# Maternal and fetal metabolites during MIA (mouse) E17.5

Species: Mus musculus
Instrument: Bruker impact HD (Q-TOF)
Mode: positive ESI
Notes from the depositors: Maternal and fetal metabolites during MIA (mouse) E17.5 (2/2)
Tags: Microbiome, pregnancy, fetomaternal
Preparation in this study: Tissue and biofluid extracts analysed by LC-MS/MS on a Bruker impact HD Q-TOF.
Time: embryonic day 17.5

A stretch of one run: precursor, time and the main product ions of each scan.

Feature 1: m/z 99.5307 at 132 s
<pre>
  [87.0036, 100]
  [90.9496, 29]
  [95.9756, 14]
  [96.0098, 54]
</pre>

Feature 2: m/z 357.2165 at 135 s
<pre>
  [115.0446, 14]
  [121.1011, 18]
  [123.1121, 20]
  [143.0954, 31]
  [150.9907, 17]
  [159.0639, 23]
  [184.1290, 19]
  [197.1140, 16]
  [202.1044, 30]
  [216.1250, 45]
  [250.1535, 52]
  [351.2065, 15]
  [355.2381, 23]
  [357.2149, 100]
</pre>

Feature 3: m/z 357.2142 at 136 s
<pre>
  [123.1183, 31]
  [179.0122, 12]
  [202.1070, 16]
  [205.8761, 12]
  [207.0562, 12]
  [216.1184, 46]
  [250.1543, 64]
  [251.1548, 12]
  [273.9996, 15]
  [330.8791, 11]
  [332.1107, 11]
  [355.2021, 11]
  [355.2450, 19]
  [357.2151, 100]
</pre>

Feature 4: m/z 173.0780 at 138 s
<pre>
  [85.0240, 3]
  [122.0230, 4]
  [124.0363, 4]
  [132.0019, 4]
  [148.9750, 2]
  [150.0137, 19]
  [173.0776, 100]
</pre>

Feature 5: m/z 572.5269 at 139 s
<pre>
  [137.0611, 12]
  [149.0076, 26]
  [164.9850, 17]
  [165.1065, 12]
  [321.9239, 12]
  [337.2065, 12]
  [358.9342, 12]
  [369.3490, 12]
  [392.4842, 16]
  [439.3393, 13]
  [525.9734, 13]
  [526.5051, 100]
  [526.9997, 32]
  [527.5052, 20]
</pre>

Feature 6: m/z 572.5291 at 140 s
<pre>
  [131.0033, 42]
  [136.0770, 20]
  [188.0045, 20]
  [212.9145, 16]
  [246.9250, 24]
  [247.9346, 17]
  [328.8786, 19]
  [348.0058, 16]
  [459.5051, 21]
  [507.3492, 18]
  [526.5051, 100]
  [527.5076, 29]
  [528.5054, 28]
  [569.7960, 16]
</pre>

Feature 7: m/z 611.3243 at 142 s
<pre>
  [133.0853, 13]
  [177.1107, 27]
  [192.0736, 9]
  [223.1502, 9]
  [409.9291, 9]
  [459.2829, 11]
  [470.0667, 9]
  [545.9648, 10]
  [600.3367, 31]
  [608.8194, 38]
  [609.2936, 9]
  [609.3550, 12]
  [609.5405, 12]
  [611.3217, 100]
</pre>

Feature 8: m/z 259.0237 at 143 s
<pre>
  [142.9854, 11]
  [149.0129, 36]
  [166.9717, 11]
  [174.0191, 11]
  [177.0288, 10]
  [203.0126, 11]
  [205.0020, 9]
  [223.0470, 100]
  [235.0030, 11]
  [235.9967, 10]
  [241.0601, 15]
  [245.9706, 10]
  [247.9504, 12]
  [259.0255, 21]
</pre>

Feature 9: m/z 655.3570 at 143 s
<pre>
  [89.0588, 13]
  [133.0970, 7]
  [233.0656, 8]
  [253.1481, 6]
  [393.1976, 7]
  [459.2830, 8]
  [624.3368, 6]
  [644.0246, 6]
  [644.3635, 28]
  [644.8600, 13]
  [652.3303, 41]
  [652.8610, 45]
  [653.3657, 11]
  [655.3555, 100]
</pre>

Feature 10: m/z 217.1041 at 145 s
<pre>
  [84.9616, 1]
  [88.0745, 1]
  [133.9275, 3]
  [146.1443, 1]
  [167.0243, 1]
  [177.0063, 2]
  [178.9391, 2]
  [183.0152, 1]
  [192.9681, 1]
  [198.1189, 1]
  [199.1298, 1]
  [200.2115, 2]
  [211.0151, 1]
  [217.1045, 100]
</pre>

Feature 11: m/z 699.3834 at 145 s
<pre>
  [89.0591, 7]
  [133.0877, 4]
  [283.1723, 4]
  [481.2721, 4]
  [525.2980, 5]
  [688.3940, 12]
  [688.8923, 6]
  [689.3827, 6]
  [695.2898, 4]
  [696.3678, 16]
  [696.8477, 8]
  [696.8934, 17]
  [697.3844, 14]
  [699.3826, 100]
</pre>

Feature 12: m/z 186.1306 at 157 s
<pre>
  [121.0241, 11]
  [127.0881, 11]
  [145.1014, 21]
  [147.9621, 9]
  [163.0651, 10]
  [163.1149, 100]
  [164.1189, 12]
  [169.9952, 9]
  [175.0117, 10]
  [180.0116, 11]
  [181.0833, 8]
  [181.1263, 44]
  [181.9498, 13]
  [186.1287, 58]
</pre>

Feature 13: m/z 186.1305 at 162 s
<pre>
  [77.0035, 14]
  [93.0688, 15]
  [123.0218, 16]
  [131.9687, 9]
  [140.0413, 10]
  [145.1045, 38]
  [147.0479, 13]
  [158.9896, 9]
  [163.1136, 100]
  [164.1173, 12]
  [168.9704, 15]
  [174.0622, 14]
  [181.1246, 52]
  [186.1298, 76]
</pre>

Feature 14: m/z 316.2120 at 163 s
<pre>
  [117.0739, 11]
  [144.0641, 100]
  [159.0809, 13]
  [159.9835, 10]
  [193.9004, 11]
  [204.0852, 41]
  [240.0051, 11]
  [242.8982, 12]
  [253.1386, 13]
  [258.0176, 11]
  [268.0388, 11]
  [270.2047, 11]
  [285.9753, 18]
  [296.1232, 11]
</pre>

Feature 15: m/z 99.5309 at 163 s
<pre>
  [77.9993, 34]
  [87.0054, 66]
  [96.0087, 100]
</pre>

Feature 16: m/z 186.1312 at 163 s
<pre>
  [84.9567, 14]
  [93.0344, 11]
  [104.0305, 9]
  [125.0299, 10]
  [125.9879, 8]
  [142.0836, 10]
  [158.8037, 10]
  [163.1150, 100]
  [163.9438, 8]
  [163.9671, 10]
  [177.0268, 11]
  [181.1257, 28]
  [182.1271, 12]
  [186.1313, 57]
</pre>

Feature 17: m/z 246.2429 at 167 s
<pre>
  [130.9964, 5]
  [132.1041, 4]
  [150.0142, 4]
  [184.1947, 2]
  [184.9460, 7]
  [186.9253, 5]
  [191.0199, 4]
  [202.9776, 6]
  [206.9735, 2]
  [224.1359, 5]
  [227.0275, 3]
  [228.2369, 8]
  [230.8432, 4]
  [246.2404, 100]
</pre>

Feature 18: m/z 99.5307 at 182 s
<pre>
  [86.8851, 16]
  [87.0037, 66]
  [87.0422, 16]
  [96.0092, 100]
  [97.0112, 46]
  [97.1258, 10]
</pre>

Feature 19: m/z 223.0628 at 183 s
<pre>
  [107.0720, 30]
  [113.0969, 19]
  [149.0083, 19]
  [159.9715, 18]
  [182.9522, 13]
  [191.0022, 10]
  [195.0037, 20]
  [198.1393, 21]
  [199.9994, 25]
  [205.1920, 16]
  [207.0315, 52]
  [208.0273, 18]
  [210.0482, 23]
  [223.0649, 100]
</pre>

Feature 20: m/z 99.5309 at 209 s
<pre>
  [87.0037, 100]
  [96.0117, 68]
</pre>

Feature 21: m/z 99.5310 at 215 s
<pre>
  [87.0044, 100]
  [87.9995, 46]
  [96.1039, 51]
</pre>

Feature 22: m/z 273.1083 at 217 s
<pre>
  [104.0191, 22]
  [119.0868, 20]
  [131.0040, 14]
  [148.0396, 35]
  [148.9825, 13]
  [149.0130, 15]
  [170.9910, 20]
  [178.0541, 15]
  [191.9629, 12]
  [207.0826, 17]
  [208.1541, 17]
  [251.9629, 17]
  [263.0002, 13]
  [273.1065, 100]
</pre>

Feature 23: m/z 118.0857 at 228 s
<pre>
  [95.0149, 9]
  [107.9801, 17]
  [113.0208, 21]
  [118.0828, 100]
</pre>

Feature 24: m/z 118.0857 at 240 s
<pre>
  [99.0408, 10]
  [107.0212, 12]
  [115.0339, 17]
  [118.0844, 100]
</pre>

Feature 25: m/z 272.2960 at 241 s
<pre>
  [154.9403, 9]
  [179.9660, 10]
  [190.0361, 8]
  [190.8507, 7]
  [201.1128, 6]
  [204.9955, 6]
  [207.9960, 11]
  [208.0414, 5]
  [212.0093, 11]
  [234.9005, 8]
  [240.0045, 18]
  [246.9785, 9]
  [248.9809, 13]
  [272.2966, 100]
</pre>

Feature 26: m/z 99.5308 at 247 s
<pre>
  [87.0072, 100]
  [90.9449, 49]
  [96.0066, 86]
  [97.0274, 74]
</pre>

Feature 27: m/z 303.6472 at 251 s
<pre>
  [86.0948, 40]
  [91.0522, 97]
  [104.1070, 77]
  [112.9905, 63]
  [124.9981, 92]
  [131.0018, 62]
  [136.9341, 80]
  [184.0808, 51]
  [189.0533, 48]
  [192.9545, 54]
  [240.0957, 74]
  [250.1573, 45]
  [267.1308, 100]
  [295.1409, 62]
</pre>

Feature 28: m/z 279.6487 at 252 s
<pre>
  [81.0723, 38]
  [104.1068, 35]
  [105.0732, 27]
  [109.0997, 22]
  [158.0409, 23]
  [180.9557, 41]
  [184.0702, 100]
  [198.9699, 21]
  [216.9738, 21]
  [219.0791, 27]
  [240.0170, 25]
  [251.0850, 30]
  [254.9682, 21]
  [271.1400, 42]
</pre>

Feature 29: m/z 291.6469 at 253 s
<pre>
  [86.0946, 61]
  [93.0686, 57]
  [119.0794, 41]
  [131.0001, 43]
  [154.9393, 100]
  [158.9751, 43]
  [162.9536, 49]
  [163.0272, 55]
  [173.0116, 51]
  [184.0703, 39]
  [228.9806, 57]
  [238.0903, 65]
  [274.0932, 76]
  [277.1159, 43]
</pre>

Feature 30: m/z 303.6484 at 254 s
<pre>
  [82.9425, 36]
  [91.0539, 60]
  [96.0086, 36]
  [184.0770, 100]
  [184.9703, 40]
  [185.0799, 33]
  [190.9628, 32]
  [208.9480, 33]
  [210.9639, 33]
  [212.2391, 92]
  [239.0462, 39]
  [254.0583, 40]
  [263.0151, 44]
  [268.0035, 36]
</pre>

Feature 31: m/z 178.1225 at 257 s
<pre>
  [119.0303, 11]
  [119.0467, 11]
  [131.0007, 17]
  [133.9791, 16]
  [150.9674, 5]
  [151.0507, 11]
  [152.0267, 13]
  [155.0259, 8]
  [160.0160, 6]
  [167.0291, 10]
  [178.1245, 100]
</pre>

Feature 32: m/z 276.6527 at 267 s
<pre>
  [136.9339, 100]
  [138.1026, 40]
  [141.0685, 36]
  [149.0116, 47]
  [158.0509, 60]
  [179.0021, 50]
  [180.9625, 38]
  [217.1017, 38]
  [228.9838, 31]
  [264.9937, 57]
  [265.0650, 34]
  [265.1287, 38]
  [268.1523, 41]
  [270.9645, 38]
</pre>

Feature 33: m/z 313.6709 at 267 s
<pre>
  [81.0689, 11]
  [85.1029, 10]
  [112.9893, 14]
  [135.1163, 10]
  [137.9766, 18]
  [149.0631, 11]
  [162.9514, 9]
  [184.0736, 22]
  [206.9498, 10]
  [256.0011, 13]
  [268.1465, 10]
  [276.8321, 18]
  [286.1578, 17]
  [313.6703, 100]
</pre>

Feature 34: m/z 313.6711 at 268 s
<pre>
  [104.1097, 17]
  [112.9891, 12]
  [143.8904, 13]
  [154.9460, 13]
  [184.0713, 16]
  [199.0559, 11]
  [214.8944, 12]
  [254.9849, 11]
  [256.0001, 15]
  [267.8383, 13]
  [268.1451, 20]
  [277.1543, 17]
  [277.1967, 12]
  [313.6698, 100]
</pre>

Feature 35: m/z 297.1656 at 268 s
<pre>
  [85.0997, 43]
  [95.0828, 56]
  [105.0956, 48]
  [116.9865, 49]
  [184.0701, 46]
  [214.9359, 73]
  [239.2436, 68]
  [256.0070, 100]
  [274.0081, 98]
  [275.8643, 51]
  [277.1494, 59]
  [284.1493, 54]
  [285.1387, 52]
  [286.1728, 62]
</pre>

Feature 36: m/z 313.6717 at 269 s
<pre>
  [105.1108, 12]
  [130.0258, 8]
  [149.0635, 8]
  [184.0687, 17]
  [254.9451, 8]
  [276.7981, 10]
  [277.1578, 25]
  [286.1630, 17]
  [287.1669, 9]
  [288.1526, 8]
  [295.1677, 8]
  [297.1699, 9]
  [306.1057, 12]
  [313.6707, 100]
</pre>

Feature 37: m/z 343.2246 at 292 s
<pre>
  [99.0819, 54]
  [157.0876, 68]
  [186.8267, 61]
  [207.0561, 68]
  [209.0477, 73]
  [245.0571, 51]
  [247.0653, 73]
  [248.8026, 56]
  [257.0819, 51]
  [261.9553, 59]
  [270.7918, 100]
  [288.0915, 88]
  [304.1048, 51]
  [316.1836, 71]
</pre>

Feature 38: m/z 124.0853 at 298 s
<pre>
  [90.9473, 12]
  [92.0257, 7]
  [97.0284, 7]
  [99.9465, 4]
  [100.9420, 9]
  [107.0617, 8]
  [124.0879, 100]
</pre>

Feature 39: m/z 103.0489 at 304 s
<pre>
  [79.0177, 27]
  [84.0060, 3]
  [88.0236, 100]
  [97.0283, 43]
  [97.1353, 2]
  [103.0482, 5]
</pre>

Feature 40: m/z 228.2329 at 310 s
<pre>
  [115.0328, 7]
  [128.9516, 8]
  [163.0063, 5]
  [171.0764, 4]
  [186.9502, 5]
  [186.9710, 7]
  [204.9684, 5]
  [205.0120, 10]
  [206.9753, 5]
  [222.9710, 8]
  [228.2330, 100]
</pre>

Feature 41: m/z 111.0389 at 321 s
<pre>
  [78.9903, 42]
  [87.0058, 100]
  [90.9475, 24]
  [96.0067, 42]
  [99.0145, 33]
  [105.0147, 66]
</pre>

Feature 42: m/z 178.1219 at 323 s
<pre>
  [97.9945, 10]
  [98.9767, 7]
  [112.0238, 5]
  [119.0501, 12]
  [149.0102, 22]
  [153.9708, 11]
  [178.1208, 100]
</pre>

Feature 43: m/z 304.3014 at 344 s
<pre>
  [80.0487, 12]
  [81.0697, 11]
  [177.0157, 16]
  [193.0884, 11]
  [212.2233, 14]
  [227.0179, 11]
  [229.0731, 16]
  [247.8776, 14]
  [258.0085, 18]
  [258.9417, 16]
  [272.9762, 11]
  [281.8954, 21]
  [293.1648, 12]
  [304.2992, 100]
</pre>

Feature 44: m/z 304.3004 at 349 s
<pre>
  [101.0583, 11]
  [127.1185, 11]
  [142.9609, 10]
  [165.0253, 12]
  [170.0077, 16]
  [184.8329, 10]
  [210.0219, 13]
  [245.0482, 9]
  [252.8760, 11]
  [256.8124, 9]
  [262.8706, 8]
  [280.8622, 14]
  [280.9911, 14]
  [304.3033, 100]
</pre>

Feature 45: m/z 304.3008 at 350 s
<pre>
  [87.0904, 11]
  [102.9681, 8]
  [182.9729, 7]
  [199.0425, 13]
  [216.8964, 9]
  [219.1013, 11]
  [231.9735, 9]
  [246.9703, 8]
  [252.0989, 11]
  [261.1079, 8]
  [263.9526, 11]
  [276.8783, 11]
  [280.8684, 13]
  [304.2974, 100]
</pre>

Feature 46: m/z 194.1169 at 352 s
<pre>
  [141.9680, 7]
  [194.1178, 100]
</pre>

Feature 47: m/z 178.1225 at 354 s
<pre>
  [94.0679, 12]
  [101.0022, 13]
  [101.0953, 12]
  [116.9836, 11]
  [119.0493, 25]
  [135.0972, 10]
  [140.9968, 12]
  [149.0125, 14]
  [154.9440, 11]
  [159.9649, 8]
  [167.0096, 9]
  [178.1209, 100]
</pre>

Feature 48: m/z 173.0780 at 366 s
<pre>
  [92.0577, 5]
  [126.9313, 8]
  [131.9288, 6]
  [140.0372, 7]
  [147.9820, 5]
  [149.9417, 22]
  [150.9955, 7]
  [151.9355, 6]
  [153.9647, 6]
  [155.0582, 9]
  [155.1467, 5]
  [159.0054, 6]
  [171.2220, 8]
  [173.0772, 100]
</pre>

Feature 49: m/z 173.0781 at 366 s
<pre>
  [130.0590, 3]
  [131.9315, 5]
  [150.0102, 8]
  [169.9480, 7]
  [169.9872, 6]
  [173.0787, 100]
</pre>

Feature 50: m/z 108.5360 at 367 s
<pre>
  [86.0063, 60]
  [98.0123, 100]
  [106.0317, 68]
</pre>

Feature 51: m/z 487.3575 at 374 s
<pre>
  [82.9452, 6]
  [89.0582, 5]
  [213.1104, 6]
  [303.1584, 5]
  [338.0601, 5]
  [338.2127, 5]
  [358.9568, 6]
  [378.9409, 5]
  [385.3639, 6]
  [410.9635, 5]
  [417.7134, 6]
  [462.8674, 5]
  [485.2620, 5]
  [487.3597, 100]
</pre>

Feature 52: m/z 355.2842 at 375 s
<pre>
  [101.0054, 10]
  [117.0731, 11]
  [149.0152, 14]
  [177.0076, 10]
  [179.9751, 9]
  [215.0494, 10]
  [245.2242, 17]
  [254.9273, 10]
  [262.0428, 10]
  [263.2329, 23]
  [263.9225, 9]
  [264.2346, 15]
  [353.2868, 14]
  [355.2839, 100]
</pre>

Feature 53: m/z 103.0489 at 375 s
<pre>
  [79.0172, 53]
  [82.0201, 5]
  [88.0228, 100]
  [89.0267, 11]
  [97.0285, 64]
  [98.0250, 9]
  [100.0307, 13]
  [103.0474, 5]
</pre>

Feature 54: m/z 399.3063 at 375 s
<pre>
  [163.0162, 6]
  [232.1321, 6]
  [262.8276, 5]
  [263.0555, 4]
  [278.9329, 4]
  [300.9109, 4]
  [310.9717, 5]
  [317.1802, 3]
  [337.3720, 8]
  [348.8927, 7]
  [355.2137, 5]
  [357.1493, 4]
  [383.3406, 5]
  [399.3070, 100]
</pre>

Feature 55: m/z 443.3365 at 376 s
<pre>
  [80.9468, 5]
  [218.9985, 7]
  [223.1048, 4]
  [265.0271, 4]
  [281.0235, 4]
  [335.0647, 4]
  [337.2103, 4]
  [339.2254, 5]
  [342.9794, 5]
  [377.2683, 4]
  [400.2627, 4]
  [402.8368, 5]
  [422.8304, 5]
  [443.3306, 100]
</pre>

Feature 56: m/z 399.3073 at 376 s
<pre>
  [86.0914, 6]
  [192.8298, 6]
  [228.9256, 6]
  [245.9471, 8]
  [287.8899, 8]
  [294.1576, 7]
  [322.0749, 8]
  [336.0478, 7]
  [339.2175, 9]
  [355.1880, 5]
  [356.0399, 9]
  [359.2107, 6]
  [360.8146, 6]
  [399.3105, 100]
</pre>

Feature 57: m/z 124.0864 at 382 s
<pre>
  [97.0254, 6]
  [102.9667, 6]
  [113.9612, 7]
  [124.0854, 100]
</pre>

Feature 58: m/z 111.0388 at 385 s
<pre>
  [81.0113, 22]
  [86.0163, 30]
  [87.0059, 52]
  [93.0191, 23]
  [96.0084, 48]
  [97.0107, 27]
  [99.0121, 100]
  [105.0120, 26]
  [109.0231, 30]
</pre>

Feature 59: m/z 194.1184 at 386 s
<pre>
  [89.0604, 17]
  [116.9613, 13]
  [118.9583, 16]
  [184.9862, 12]
  [188.9712, 13]
  [194.1210, 100]
</pre>

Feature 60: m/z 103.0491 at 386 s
<pre>
  [79.0172, 11]
  [88.0232, 100]
  [88.0995, 7]
  [97.0285, 82]
  [100.0319, 7]
  [103.0520, 7]
</pre>

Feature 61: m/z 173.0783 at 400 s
<pre>
  [102.9673, 3]
  [130.0631, 6]
  [130.9333, 4]
  [131.9279, 7]
  [141.9583, 4]
  [148.9789, 4]
  [149.9380, 16]
  [150.0159, 5]
  [153.9531, 4]
  [167.9532, 3]
  [171.0680, 4]
  [173.0781, 100]
</pre>

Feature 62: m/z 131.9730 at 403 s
<pre>
  [87.0968, 47]
  [88.0038, 33]
  [90.9029, 20]
  [98.0065, 65]
  [106.0135, 32]
  [106.1132, 20]
  [111.0200, 42]
  [113.9644, 53]
  [121.0343, 95]
  [131.9726, 100]
</pre>

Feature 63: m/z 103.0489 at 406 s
<pre>
  [79.0171, 19]
  [88.0228, 97]
  [88.1237, 6]
  [97.0257, 100]
  [100.0238, 9]
  [103.0495, 6]
</pre>

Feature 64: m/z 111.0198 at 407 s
<pre>
  [82.0021, 24]
  [87.0059, 33]
  [88.0034, 17]
  [96.0075, 74]
  [97.0087, 100]
  [97.1276, 27]
  [99.0104, 47]
  [106.0146, 20]
  [107.0107, 21]
</pre>

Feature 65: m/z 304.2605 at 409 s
<pre>
  [160.9768, 5]
  [161.0642, 8]
  [276.8884, 7]
  [279.0562, 5]
  [284.0492, 5]
  [302.1913, 5]
  [302.3084, 8]
  [304.2570, 100]
</pre>

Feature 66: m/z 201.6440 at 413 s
<pre>
  [80.9478, 29]
  [115.9769, 25]
  [134.0590, 44]
  [159.9499, 36]
  [170.0433, 38]
  [178.9578, 19]
  [178.9889, 45]
  [179.1262, 100]
  [181.8130, 43]
  [184.0645, 35]
</pre>

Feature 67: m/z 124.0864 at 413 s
<pre>
  [84.9590, 7]
  [124.0868, 100]
</pre>

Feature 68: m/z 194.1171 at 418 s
<pre>
  [136.0515, 12]
  [152.9389, 11]
  [154.9433, 12]
  [165.1118, 7]
  [167.0256, 6]
  [168.9985, 11]
  [171.1975, 10]
  [174.9800, 9]
  [177.0257, 10]
  [177.0589, 7]
  [180.0082, 5]
  [194.1199, 100]
</pre>

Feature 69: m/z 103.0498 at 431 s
<pre>
  [79.0180, 6]
  [88.0237, 100]
  [93.0216, 7]
  [97.0270, 68]
  [103.0471, 5]
</pre>

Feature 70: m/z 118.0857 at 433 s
<pre>
  [100.9882, 14]
  [115.0038, 9]
  [118.0847, 100]
</pre>

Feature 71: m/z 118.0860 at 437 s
<pre>
  [105.5248, 11]
  [118.0851, 100]
</pre>

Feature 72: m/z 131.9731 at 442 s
<pre>
  [86.0970, 32]
  [91.9042, 24]
  [97.0072, 100]
  [107.9481, 33]
  [111.0193, 87]
  [112.0323, 35]
  [116.0132, 13]
  [121.0195, 36]
</pre>

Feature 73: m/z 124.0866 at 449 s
<pre>
  [82.0624, 9]
  [100.0300, 10]
  [106.0347, 13]
  [121.0015, 9]
  [124.0844, 100]
</pre>

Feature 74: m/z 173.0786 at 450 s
<pre>
  [81.0809, 9]
  [125.9654, 8]
  [130.0616, 9]
  [144.0006, 11]
  [148.9749, 12]
  [155.9743, 7]
  [161.0306, 14]
  [161.0695, 15]
  [173.0803, 100]
</pre>

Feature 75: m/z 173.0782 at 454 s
<pre>
  [113.9415, 4]
  [124.9578, 5]
  [131.9488, 4]
  [141.9793, 4]
  [149.9416, 4]
  [154.9695, 2]
  [161.0878, 7]
  [173.0777, 100]
</pre>

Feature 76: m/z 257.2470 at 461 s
<pre>
  [85.1017, 16]
  [86.1065, 15]
  [116.1036, 13]
  [154.1245, 8]
  [163.0125, 7]
  [196.8654, 11]
  [199.0627, 14]
  [210.9258, 8]
  [216.2018, 15]
  [219.2028, 20]
  [257.2506, 100]
</pre>

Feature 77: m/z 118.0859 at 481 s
<pre>
  [76.9296, 3]
  [118.0847, 100]
</pre>

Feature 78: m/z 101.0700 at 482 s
<pre>
  [88.0238, 9]
  [89.0032, 5]
  [97.0178, 12]
  [98.0173, 4]
  [101.0690, 100]
</pre>

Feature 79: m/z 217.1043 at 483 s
<pre>
  [135.9311, 4]
  [151.9406, 6]
  [176.9973, 4]
  [179.0112, 5]
  [194.9603, 9]
  [212.9961, 16]
  [217.1060, 100]
</pre>

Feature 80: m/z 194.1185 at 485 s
<pre>
  [116.9703, 7]
  [135.0432, 43]
  [136.0480, 6]
  [192.1137, 11]
  [194.1152, 100]
</pre>

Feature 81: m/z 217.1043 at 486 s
<pre>
  [80.9442, 15]
  [134.0122, 9]
  [151.9388, 3]
  [151.9727, 6]
  [153.9346, 4]
  [210.9272, 9]
  [217.1035, 100]
</pre>

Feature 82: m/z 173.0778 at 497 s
<pre>
  [91.9036, 7]
  [130.0614, 12]
  [151.9422, 6]
  [167.9498, 3]
  [173.0772, 100]
</pre>

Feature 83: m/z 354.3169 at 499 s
<pre>
  [77.0103, 15]
  [80.9445, 11]
  [117.0495, 9]
  [165.0886, 10]
  [186.0663, 10]
  [230.1104, 11]
  [286.8337, 9]
  [288.9085, 11]
  [295.1436, 10]
  [313.2927, 15]
  [331.3000, 45]
  [333.2989, 18]
  [349.3110, 14]
  [354.3173, 100]
</pre>

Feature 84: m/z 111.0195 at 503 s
<pre>
  [82.9924, 17]
  [87.0037, 100]
  [88.0050, 33]
  [88.9974, 15]
  [97.0077, 90]
  [97.0306, 34]
  [98.0015, 17]
  [100.0122, 36]
  [106.0159, 48]
  [109.0214, 32]
</pre>

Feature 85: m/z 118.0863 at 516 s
<pre>
  [116.9740, 5]
  [117.9584, 9]
  [117.9768, 23]
  [118.0850, 100]
</pre>

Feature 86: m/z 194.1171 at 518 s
<pre>
  [89.8714, 10]
  [133.0892, 14]
  [135.0436, 12]
  [136.0501, 10]
  [149.1047, 11]
  [169.9487, 6]
  [194.1143, 100]
</pre>

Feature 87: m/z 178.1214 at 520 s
<pre>
  [151.1233, 88]
  [153.9391, 82]
  [160.0911, 100]
</pre>

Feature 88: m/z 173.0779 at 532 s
<pre>
  [108.9594, 7]
  [114.0589, 5]
  [130.0605, 14]
  [135.9248, 3]
  [155.9767, 4]
  [173.0768, 100]
</pre>

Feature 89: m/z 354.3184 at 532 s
<pre>
  [95.0174, 15]
  [141.0658, 12]
  [163.0193, 10]
  [224.1224, 10]
  [226.9473, 10]
  [266.0478, 11]
  [313.2880, 12]
  [314.7903, 14]
  [316.7474, 12]
  [331.3021, 60]
  [332.3018, 12]
  [339.3779, 9]
  [349.3225, 20]
  [354.3222, 100]
</pre>

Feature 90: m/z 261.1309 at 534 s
<pre>
  [169.9500, 16]
  [190.9816, 8]
  [214.1069, 5]
  [220.8664, 8]
  [221.0901, 12]
  [227.0509, 8]
  [255.1348, 10]
  [261.1292, 100]
</pre>

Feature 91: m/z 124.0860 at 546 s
<pre>
  [83.0621, 6]
  [124.0868, 100]
</pre>
